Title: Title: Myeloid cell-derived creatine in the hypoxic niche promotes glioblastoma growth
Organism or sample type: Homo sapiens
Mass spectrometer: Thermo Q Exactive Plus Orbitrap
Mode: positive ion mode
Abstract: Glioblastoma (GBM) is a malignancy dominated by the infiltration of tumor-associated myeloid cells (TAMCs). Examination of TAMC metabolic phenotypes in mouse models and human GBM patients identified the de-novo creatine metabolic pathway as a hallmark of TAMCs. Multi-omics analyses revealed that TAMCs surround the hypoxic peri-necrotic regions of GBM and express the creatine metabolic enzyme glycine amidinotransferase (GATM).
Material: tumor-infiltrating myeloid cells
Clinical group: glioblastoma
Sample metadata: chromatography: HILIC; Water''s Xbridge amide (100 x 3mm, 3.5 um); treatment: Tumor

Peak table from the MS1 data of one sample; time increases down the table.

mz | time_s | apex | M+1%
98.9749 | 72 | 1.4e4 | -
121.0590 | 72 | 1.1e4 | -
141.0062 | 74 | 2.0e4 | -
199.0011 | 74 | 1.9e4 | -
200.1644 | 74 | 1.6e4 | -
203.9726 | 74 | 1.1e4 | -
154.8802 | 76 | 2.9e4 | -
376.9305 | 76 | 2.3e4 | -
83.0396 | 76 | 2.2e4 | -
433.2408 | 76 | 1.8e4 | -
166.1074 | 76 | 1.4e4 | -
213.8471 | 76 | 1.4e4 | -
288.0303 | 76 | 1.3e4 | -
139.1229 | 76 | 1.1e4 | -
112.8957 | 78 | 2.7e5 | -
89.0706 | 78 | 2.5e4 | -
106.0393 | 78 | 1.5e4 | -
116.8908 | 79 | 2.4e4 | -
121.9695 | 79 | 1.8e4 | -
415.2106 | 79 | 1.8e4 | -
204.9674 | 79 | 1.7e4 | -
96.0571 | 79 | 1.7e4 | -
543.0746 | 79 | 1.6e4 | -
254.1598 | 79 | 1.5e4 | -
100.1120 | 81 | 9.7e4 | -
79.9924 | 81 | 2.8e4 | -
186.0429 | 81 | 2.2e4 | -
156.8775 | 81 | 1.6e4 | -
298.1859 | 81 | 1.4e4 | -
83.0514 | 83 | 2.6e4 | -
138.0662 | 83 | 1.8e4 | -
87.0998 | 83 | 1.6e4 | -
98.0600 | 83 | 1.5e4 | -
182.0256 | 83 | 1.3e4 | -
194.1172 | 83 | 1.3e4 | -
126.0214 | 83 | 1.2e4 | -
157.1335 | 83 | 1.2e4 | -
83.0576 | 85 | 1.2e5 | -
160.0967 | 85 | 2.1e4 | -
156.1017 | 85 | 2.1e4 | -
164.0917 | 85 | 1.8e4 | -
305.1568 | 85 | 1.6e4 | -
218.0335 | 85 | 1.3e4 | -
233.8679 | 85 | 1.2e4 | -
61.0480 | 85 | 1.2e4 | -
105.0739 | 85 | 1.2e4 | -
161.0919 | 85 | 1.2e4 | -
486.3572 | 85 | 1.2e4 | -
189.1232 | 85 | 1.1e4 | -
439.0394 | 87 | 3.0e4 | -
180.1130 | 87 | 1.3e4 | -
123.9714 | 87 | 1.2e4 | -
308.0636 | 87 | 1.2e4 | -
77.0709 | 89 | 3.2e4 | -
162.0760 | 89 | 1.5e4 | -
74.0600 | 91 | 3.0e5 | 5
198.9650 | 91 | 1.3e4 | -
183.0330 | 91 | 1.3e4 | -
82.9912 | 91 | 1.2e4 | -
139.1230 | 91 | 1.2e4 | -
434.3120 | 91 | 1.1e4 | -
92.0600 | 91 | 1.1e4 | -
79.0291 | 93 | 4.6e5 | -
186.1488 | 93 | 1.5e4 | -
156.0767 | 95 | 2.0e4 | -
178.1225 | 95 | 1.8e4 | -
239.9767 | 95 | 1.5e4 | -
82.0522 | 95 | 1.4e4 | -
83.0579 | 97 | 9.9e4 | -
262.7582 | 97 | 2.4e4 | -
284.1702 | 97 | 1.8e4 | -
125.0902 | 97 | 1.8e4 | -
134.0712 | 99 | 2.0e4 | -
180.1090 | 99 | 1.3e4 | -
336.6903 | 99 | 1.2e4 | -
176.0916 | 101 | 1.6e4 | -
230.2477 | 101 | 1.3e4 | -
310.1141 | 101 | 1.3e4 | -
249.8424 | 101 | 1.1e4 | -
89.0709 | 103 | 3.2e4 | -
160.1160 | 103 | 1.6e4 | -
156.1131 | 103 | 1.1e4 | -
98.9748 | 103 | 9.5e3 | -
79.0292 | 105 | 4.3e5 | -
124.0239 | 105 | 7.0e4 | -
209.9871 | 105 | 1.3e4 | -
238.9333 | 105 | 1.1e4 | -
81.0705 | 105 | 1.0e4 | -
112.8957 | 107 | 3.0e5 | -
208.1623 | 107 | 1.9e4 | -
433.2410 | 107 | 1.9e4 | -
166.1073 | 107 | 1.3e4 | -
134.1064 | 107 | 1.1e4 | -
207.0280 | 107 | 1.1e4 | -
79.0290 | 109 | 4.7e5 | -
248.7814 | 109 | 1.6e4 | -
91.0947 | 109 | 1.5e4 | -
448.3499 | 109 | 1.3e4 | -
156.9838 | 109 | 1.3e4 | -
201.0269 | 109 | 1.2e4 | -
123.9713 | 109 | 1.2e4 | -
106.0393 | 111 | 1.7e4 | -
194.8986 | 111 | 1.7e4 | -
209.0782 | 111 | 1.6e4 | -
82.9912 | 111 | 1.6e4 | -
541.2611 | 111 | 1.6e4 | -
309.0598 | 111 | 1.5e4 | -
186.0430 | 111 | 1.3e4 | -
199.9541 | 111 | 1.0e4 | -
243.0825 | 111 | 8.8e3 | -
195.0876 | 112 | 1.4e4 | -
147.0221 | 112 | 1.1e4 | -
61.0479 | 112 | 1.1e4 | -
125.0247 | 112 | 9.1e3 | -
485.3025 | 112 | 8.7e3 | -
119.0896 | 114 | 5.1e4 | -
79.9871 | 114 | 2.4e4 | -
122.5470 | 114 | 2.3e4 | -
238.9825 | 114 | 1.9e4 | -
138.0549 | 114 | 1.4e4 | -
84.0573 | 116 | 1.4e5 | -
83.0578 | 116 | 1.2e5 | -
77.0709 | 116 | 4.3e4 | -
199.0010 | 116 | 2.1e4 | -
114.8942 | 116 | 1.7e4 | -
85.0759 | 116 | 1.5e4 | -
337.1423 | 116 | 1.5e4 | -
279.9528 | 118 | 2.3e4 | -
320.7163 | 118 | 2.0e4 | -
215.2562 | 118 | 1.9e4 | -
196.0067 | 118 | 1.9e4 | -
263.9791 | 118 | 1.8e4 | -
133.0633 | 118 | 1.7e4 | -
149.0709 | 118 | 1.6e4 | -
319.9817 | 118 | 1.6e4 | -
156.8775 | 118 | 1.4e4 | -
228.0218 | 118 | 1.3e4 | -
114.0700 | 118 | 1.2e4 | -
200.1836 | 118 | 1.2e4 | -
83.0678 | 120 | 2.4e4 | -
83.0400 | 120 | 2.1e4 | -
120.0807 | 120 | 1.9e4 | -
80.9868 | 120 | 1.8e4 | -
156.1019 | 120 | 1.7e4 | -
232.9136 | 120 | 1.5e4 | -
81.0512 | 120 | 1.2e4 | -
89.0708 | 122 | 3.1e4 | -
83.0806 | 122 | 2.5e4 | -
179.0636 | 122 | 2.1e4 | -
164.0818 | 122 | 1.9e4 | -
96.0573 | 122 | 1.9e4 | -
132.0556 | 122 | 1.6e4 | -
87.0552 | 122 | 1.5e4 | -
457.3033 | 122 | 1.4e4 | -
120.0556 | 124 | 1.5e5 | -
153.0658 | 124 | 1.6e4 | -
162.0761 | 124 | 1.5e4 | -
204.9673 | 124 | 1.5e4 | -
364.0140 | 124 | 1.5e4 | -
211.1077 | 124 | 1.3e4 | -
444.3313 | 126 | 1.9e4 | -
187.1076 | 126 | 1.8e4 | -
194.1288 | 126 | 1.7e4 | -
194.8987 | 126 | 1.3e4 | -
264.7555 | 126 | 1.3e4 | -
189.1230 | 126 | 1.2e4 | -
239.0277 | 126 | 1.1e4 | -
79.0291 | 128 | 4.6e5 | -
300.9461 | 128 | 4.5e4 | -
465.2602 | 128 | 2.4e4 | -
128.0818 | 128 | 2.3e4 | -
207.0281 | 128 | 1.9e4 | -
98.0600 | 128 | 1.6e4 | -
154.0863 | 128 | 1.5e4 | -
141.0063 | 128 | 1.5e4 | -
225.0293 | 128 | 1.4e4 | -
142.0346 | 128 | 1.3e4 | -
196.9612 | 128 | 1.3e4 | -
183.0332 | 128 | 1.2e4 | -
92.0604 | 128 | 1.1e4 | -
112.8956 | 130 | 2.7e5 | -
150.0583 | 130 | 6.4e4 | -
106.0862 | 130 | 2.7e4 | -
230.2479 | 130 | 1.9e4 | -
112.0756 | 130 | 1.4e4 | -
394.2889 | 130 | 1.3e4 | -
183.0245 | 130 | 1.3e4 | -
288.0303 | 130 | 1.3e4 | -
185.0462 | 130 | 1.1e4 | -
200.0075 | 132 | 1.8e4 | -
180.9872 | 132 | 1.7e4 | -
140.0705 | 132 | 1.4e4 | -
152.0705 | 134 | 1.8e4 | -
143.1178 | 134 | 1.7e4 | -
415.2109 | 134 | 1.3e4 | -
223.0532 | 134 | 1.2e4 | -
254.1598 | 136 | 2.3e4 | -
230.8099 | 136 | 2.3e4 | -
438.0456 | 136 | 1.7e4 | -
138.0661 | 136 | 1.7e4 | -
